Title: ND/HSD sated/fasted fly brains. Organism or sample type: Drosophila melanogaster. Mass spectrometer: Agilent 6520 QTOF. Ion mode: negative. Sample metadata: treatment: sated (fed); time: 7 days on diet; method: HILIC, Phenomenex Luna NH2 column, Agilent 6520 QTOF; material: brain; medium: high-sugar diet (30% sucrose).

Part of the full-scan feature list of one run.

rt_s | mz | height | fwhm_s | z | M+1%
159 | 217.097 | 1.3e3 | 7 | - | -
159 | 92.027 | 1.0e3 | 11 | - | -
159 | 852.542 | 9.3e2 | 8 | 1 | 46
159 | 397.247 | 9.0e2 | 6 | - | -
159 | 457.230 | 8.1e2 | 5 | - | -
160 | 504.309 | 1.4e3 | 5 | - | -
160 | 437.262 | 8.4e2 | 6 | - | -
160 | 152.994 | 6.7e2 | 4 | - | -
160 | 459.249 | 6.4e2 | 4 | - | -
161 | 584.356 | 2.0e3 | 7 | 1 | 32
161 | 576.330 | 1.9e3 | 5 | 1 | 37
161 | 409.235 | 1.8e3 | 6 | - | -
161 | 526.315 | 1.7e3 | 6 | - | -
161 | 480.306 | 1.7e3 | 5 | 1 | 23
161 | 614.311 | 1.6e3 | 6 | - | -
161 | 588.299 | 1.6e3 | 5 | - | -
161 | 616.326 | 1.5e3 | 5 | 1 | 50
161 | 530.296 | 1.4e3 | 6 | - | -
161 | 590.309 | 1.2e3 | 6 | - | -
161 | 133.051 | 7.8e2 | 18 | - | -
161 | 492.303 | 7.7e2 | 4 | - | -
161 | 165.040 | 7.3e2 | 5 | - | -
161 | 455.218 | 7.2e2 | 5 | - | -
161 | 652.602 | 7.1e2 | 11 | - | -
162 | 478.290 | 1.4e3 | 7 | - | -
162 | 624.565 | 1.1e3 | 18 | - | -
162 | 386.816 | 6.7e2 | 10 | - | -
162 | 429.203 | 6.4e2 | 5 | - | -
163 | 349.069 | 1.4e3 | 5 | - | -
163 | 373.112 | 1.2e3 | 7 | - | -
163 | 194.082 | 7.1e2 | 9 | - | -
164 | 346.177 | 1.6e3 | 6 | - | -
164 | 120.038 | 1.1e3 | 34 | - | -
165 | 134.048 | 9.4e2 | 7 | - | -
165 | 194.079 | 9.0e2 | 12 | - | -
165 | 258.922 | 8.8e2 | 11 | - | -
166 | 210.913 | 1.4e3 | 36 | - | -
166 | 156.947 | 1.2e3 | 12 | - | -
166 | 193.066 | 8.9e2 | 8 | - | -
166 | 111.019 | 7.8e2 | 22 | - | -
166 | 688.520 | 7.1e2 | 8 | - | -
166 | 319.150 | 6.5e2 | 6 | - | -
167 | 176.929 | 9.2e2 | 9 | - | -
167 | 134.975 | 6.4e2 | 6 | - | -
169 | 759.596 | 2.0e3 | 9 | 1 | 42
169 | 826.518 | 1.2e3 | 13 | 1 | 50
170 | 270.879 | 1.7e3 | 11 | - | -
170 | 786.512 | 6.4e2 | 22 | - | -
171 | 810.536 | 1.1e3 | 12 | 1 | 48
171 | 824.515 | 1.1e3 | 14 | - | -
171 | 466.330 | 8.4e2 | 7 | - | -
171 | 802.502 | 7.2e2 | 9 | - | -
171 | 766.535 | 7.1e2 | 10 | - | -
171 | 860.498 | 7.1e2 | 8 | - | -
172 | 752.555 | 1.3e3 | 5 | - | -
172 | 762.504 | 7.5e2 | 10 | - | -
172 | 748.555 | 6.7e2 | 7 | - | -
172 | 764.520 | 6.6e2 | 4 | - | -
173 | 676.528 | 1.8e3 | 6 | 1 | 46
173 | 674.514 | 1.5e3 | 8 | 1 | 57
173 | 797.504 | 1.1e3 | 9 | - | -
173 | 800.497 | 9.0e2 | 14 | - | -
173 | 254.904 | 7.6e2 | 17 | - | -
173 | 696.496 | 7.5e2 | 5 | - | -
173 | 760.485 | 7.0e2 | 6 | - | -
174 | 674.508 | 1.7e3 | 8 | 1 | 50
174 | 253.218 | 1.7e3 | 8 | - | -
174 | 798.500 | 1.3e3 | 11 | - | -
174 | 796.486 | 8.0e2 | 7 | - | -
175 | 684.460 | 1.1e3 | 7 | - | -
175 | 822.503 | 7.2e2 | 14 | - | -
176 | 212.910 | 7.1e2 | 42 | - | -
177 | 151.042 | 8.5e2 | 11 | - | -
178 | 285.044 | 9.3e2 | 16 | - | -
178 | 212.077 | 7.0e2 | 9 | - | -
180 | 624.562 | 8.6e2 | 16 | - | -
180 | 177.041 | 8.3e2 | 13 | - | -
181 | 254.956 | 7.3e2 | 39 | - | -
182 | 212.074 | 9.1e2 | 12 | - | -
182 | 388.816 | 8.9e2 | 32 | - | -
183 | 278.249 | 1.4e3 | 19 | - | -
184 | 227.201 | 9.3e2 | 28 | - | -
185 | 192.902 | 1.1e3 | 50 | - | -
185 | 185.155 | 6.4e2 | 43 | - | -
186 | 709.526 | 1.5e3 | 14 | 1 | 55
186 | 339.232 | 1.2e3 | 33 | - | -
187 | 501.336 | 2.1e3 | 9 | 1 | 38
187 | 176.048 | 1.3e3 | 6 | - | -
187 | 609.383 | 1.0e3 | 12 | - | -
187 | 254.907 | 6.8e2 | 17 | - | -
188 | 134.972 | 8.0e2 | 17 | - | -
188 | 610.380 | 6.5e2 | 6 | - | -
189 | 697.470 | 6.5e2 | 13 | - | -
190 | 209.067 | 7.6e2 | 40 | - | -
190 | 623.565 | 6.9e2 | 5 | - | -
190 | 297.116 | 6.5e2 | 13 | - | -
191 | 194.939 | 1.9e3 | 65 | - | -
191 | 681.495 | 1.4e3 | 14 | 1 | 55
191 | 208.073 | 1.1e3 | 5 | - | -
191 | 121.029 | 1.0e3 | 35 | - | -
191 | 581.350 | 9.9e2 | 10 | 1 | 50
191 | 199.166 | 7.4e2 | 7 | - | -
192 | 390.814 | 7.3e2 | 31 | - | -
193 | 193.056 | 9.6e2 | 24 | - | -
193 | 134.973 | 7.7e2 | 38 | - | -
194 | 326.109 | 8.4e2 | 30 | - | -
194 | 354.852 | 7.1e2 | 28 | - | -
194 | 631.699 | 6.6e2 | 6 | - | -
195 | 527.305 | 1.7e3 | 9 | 1 | 33
195 | 630.466 | 1.3e3 | 11 | - | -
195 | 237.097 | 1.3e3 | 38 | - | -
196 | 173.957 | 2.1e3 | 146 | - | -
196 | 703.542 | 1.7e3 | 22 | 1 | 47
196 | 134.047 | 1.4e3 | 31 | - | -
196 | 292.890 | 1.1e3 | 44 | - | -
196 | 151.051 | 1.1e3 | 10 | - | -
196 | 653.463 | 9.5e2 | 11 | 1 | 42
196 | 705.555 | 6.8e2 | 16 | - | -
197 | 677.520 | 1.3e3 | 15 | 1 | 38
197 | 138.941 | 8.2e2 | 21 | - | -
197 | 349.246 | 7.6e2 | 7 | - | -
197 | 114.926 | 6.3e2 | 59 | - | -
198 | 603.451 | 1.7e3 | 9 | - | -
198 | 677.527 | 9.9e2 | 16 | 1 | 48
199 | 176.982 | 1.2e3 | 133 | - | -
199 | 1001.247 | 9.6e2 | 8 | - | -
199 | 302.066 | 8.2e2 | 15 | - | -
199 | 247.053 | 8.2e2 | 20 | - | -
200 | 151.056 | 9.3e2 | 6 | - | -
200 | 649.491 | 9.1e2 | 12 | 1 | 45
200 | 279.040 | 8.1e2 | 18 | - | -
200 | 675.513 | 7.1e2 | 7 | 1 | 67
201 | 134.046 | 1.3e3 | 27 | - | -
201 | 279.036 | 9.6e2 | 6 | - | -
201 | 596.332 | 9.5e2 | 10 | - | -
202 | 494.361 | 1.5e3 | 13 | 1 | 31
202 | 177.038 | 8.1e2 | 9 | - | -
202 | 199.169 | 8.1e2 | 9 | - | -
202 | 349.242 | 7.0e2 | 6 | - | -
203 | 611.488 | 1.1e3 | 13 | 1 | 44
203 | 297.119 | 7.1e2 | 31 | - | -
203 | 465.335 | 6.6e2 | 10 | - | -
204 | 812.574 | 1.2e3 | 9 | 1 | 70
204 | 508.339 | 7.9e2 | 10 | - | -
206 | 814.591 | 1.3e3 | 13 | 1 | 50
206 | 235.181 | 1.3e3 | 26 | - | -
206 | 138.941 | 6.8e2 | 7 | - | -
206 | 1034.989 | 6.4e2 | 31 | - | -
207 | 151.053 | 7.6e2 | 6 | - | -
207 | 615.535 | 7.3e2 | 9 | - | -
207 | 836.423 | 6.3e2 | 17 | - | -
208 | 210.916 | 1.4e3 | 24 | - | -
208 | 233.045 | 9.9e2 | 47 | - | -
209 | 736.491 | 1.2e3 | 62 | - | -
209 | 516.250 | 9.2e2 | 12 | - | -
209 | 176.929 | 7.7e2 | 9 | - | -
209 | 686.508 | 7.5e2 | 12 | - | -
209 | 212.910 | 6.7e2 | 23 | - | -
210 | 760.544 | 1.8e3 | 9 | 1 | 53
210 | 502.289 | 1.3e3 | 15 | - | -
210 | 983.997 | 1.1e3 | 96 | - | -
210 | 284.268 | 6.5e2 | 19 | - | -
211 | 760.550 | 1.7e3 | 17 | 1 | 57
211 | 199.171 | 8.1e2 | 12 | - | -
212 | 578.255 | 8.0e2 | 13 | - | -
212 | 790.561 | 6.8e2 | 9 | - | -
212 | 778.504 | 6.4e2 | 6 | - | -
213 | 176.981 | 1.1e3 | 11 | - | -
213 | 758.540 | 7.8e2 | 15 | - | -
213 | 558.276 | 6.3e2 | 11 | - | -
214 | 794.498 | 2.1e3 | 14 | 1 | 57
214 | 177.042 | 7.8e2 | 33 | - | -
214 | 465.329 | 7.4e2 | 9 | - | -
214 | 330.979 | 7.2e2 | 8 | - | -
216 | 767.523 | 1.6e3 | 13 | - | -
216 | 196.037 | 1.2e3 | 16 | - | -
216 | 212.072 | 8.3e2 | 12 | - | -
216 | 552.228 | 8.0e2 | 9 | - | -
216 | 621.578 | 8.0e2 | 18 | 1 | 44
216 | 438.296 | 7.1e2 | 9 | - | -
216 | 576.242 | 6.3e2 | 16 | - | -
217 | 353.213 | 1.1e3 | 14 | - | -
217 | 464.282 | 8.3e2 | 12 | - | -
217 | 757.559 | 7.1e2 | 8 | - | -
217 | 748.519 | 7.1e2 | 12 | - | -
218 | 277.218 | 9.7e2 | 10 | - | -
218 | 482.311 | 7.4e2 | 6 | - | -
219 | 247.047 | 1.5e3 | 27 | - | -
219 | 768.533 | 1.3e3 | 11 | 1 | 61
219 | 534.246 | 7.7e2 | 13 | - | -
219 | 199.167 | 7.5e2 | 7 | - | -
219 | 514.234 | 7.4e2 | 17 | 1 | 48
219 | 508.223 | 6.3e2 | 14 | - | -
220 | 472.243 | 1.9e3 | 13 | - | -
220 | 702.543 | 1.4e3 | 25 | - | -
220 | 756.578 | 1.0e3 | 35 | - | -
220 | 242.075 | 8.7e2 | 10 | - | -
221 | 545.469 | 1.5e3 | 16 | 1 | 35
222 | 174.955 | 2.1e3 | 93 | - | -
222 | 115.076 | 1.2e3 | 43 | - | -
